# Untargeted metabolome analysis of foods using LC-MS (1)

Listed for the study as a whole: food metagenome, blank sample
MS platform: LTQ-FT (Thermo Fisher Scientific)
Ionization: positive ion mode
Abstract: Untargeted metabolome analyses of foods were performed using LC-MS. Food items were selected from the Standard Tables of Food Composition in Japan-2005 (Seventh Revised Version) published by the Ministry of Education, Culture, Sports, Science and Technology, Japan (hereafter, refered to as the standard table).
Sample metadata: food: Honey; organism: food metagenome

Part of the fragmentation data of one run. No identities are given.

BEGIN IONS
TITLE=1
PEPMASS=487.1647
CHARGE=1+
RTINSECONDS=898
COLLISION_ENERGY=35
326.019 999
325.076 541
289.809 211
470.231 200
182.030 149
460.479 133
258.954 101
452.134 97
471.059 96
342.939 70
379.846 62
479.959 60
196.151 50
277.279 48
451.315 48
280.251 42
287.183 41
229.073 39
END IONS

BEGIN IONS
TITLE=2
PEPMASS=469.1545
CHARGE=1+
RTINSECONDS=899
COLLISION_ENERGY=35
451.109 999
325.138 654
307.186 539
270.957 464
288.881 361
379.203 282
397.274 217
240.125 217
433.154 213
452.022 199
151.187 158
247.152 158
391.297 115
403.295 111
423.330 90
240.802 88
421.232 80
266.963 74
END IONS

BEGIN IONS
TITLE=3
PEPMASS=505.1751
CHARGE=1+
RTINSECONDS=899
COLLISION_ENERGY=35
488.348 999
182.057 526
326.118 167
344.149 162
487.559 146
470.212 121
398.126 53
424.508 47
289.122 43
346.183 43
304.938 41
361.984 40
325.205 38
209.064 31
271.929 31
377.108 29
440.686 27
460.323 21
END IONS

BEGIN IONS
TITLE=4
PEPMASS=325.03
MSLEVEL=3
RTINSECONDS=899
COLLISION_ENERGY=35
288.919 999
145.145 253
279.043 224
211.455 97
162.851 68
253.039 60
END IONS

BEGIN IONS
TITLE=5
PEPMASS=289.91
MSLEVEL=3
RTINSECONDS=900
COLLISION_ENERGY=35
199.816 999
272.158 927
245.800 649
145.578 218
226.165 204
172.771 191
117.013 152
253.613 151
212.163 150
END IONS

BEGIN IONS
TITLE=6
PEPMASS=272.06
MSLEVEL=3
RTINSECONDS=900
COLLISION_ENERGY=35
110.982 999
208.135 759
254.112 662
182.182 561
99.882 373
242.215 355
244.277 289
157.964 137
235.825 120
END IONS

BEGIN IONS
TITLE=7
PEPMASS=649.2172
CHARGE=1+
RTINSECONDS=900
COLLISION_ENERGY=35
324.920 999
631.282 442
486.815 357
288.897 264
229.234 149
262.145 75
207.244 43
414.219 33
473.441 31
END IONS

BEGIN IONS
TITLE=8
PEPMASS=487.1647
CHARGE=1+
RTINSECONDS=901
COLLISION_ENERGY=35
325.940 999
324.988 715
289.007 249
469.551 224
362.139 134
470.326 116
451.984 114
289.911 86
272.149 80
468.110 75
182.069 60
306.909 47
434.190 40
253.049 36
259.982 32
344.165 30
408.169 26
460.130 26
END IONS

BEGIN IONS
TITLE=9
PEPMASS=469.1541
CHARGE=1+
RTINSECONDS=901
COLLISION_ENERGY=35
451.040 999
307.069 649
325.016 622
288.974 396
270.980 219
414.997 209
145.083 205
433.055 170
409.187 130
379.090 88
396.985 79
162.940 63
460.283 62
349.128 54
274.123 49
261.253 43
252.925 43
408.270 42
END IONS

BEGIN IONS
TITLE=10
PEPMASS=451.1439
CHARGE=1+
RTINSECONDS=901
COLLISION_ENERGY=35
270.947 999
241.075 938
289.055 718
162.934 396
433.190 372
213.081 348
432.416 286
253.159 284
288.311 183
144.933 161
414.878 149
415.482 134
229.068 113
397.080 109
259.270 104
391.351 103
373.026 85
423.347 82
END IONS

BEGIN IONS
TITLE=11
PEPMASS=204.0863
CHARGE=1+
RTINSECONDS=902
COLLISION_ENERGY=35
167.915 999
113.912 567
185.994 544
125.923 255
137.934 252
156.053 220
143.919 169
95.931 150
150.022 78
144.949 64
162.051 51
126.977 33
83.943 28
END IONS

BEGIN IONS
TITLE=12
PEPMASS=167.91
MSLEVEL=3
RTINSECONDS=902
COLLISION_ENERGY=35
109.920 999
125.921 731
149.908 338
138.022 244
126.891 134
121.928 96
140.016 54
124.827 35
99.033 33
123.881 28
END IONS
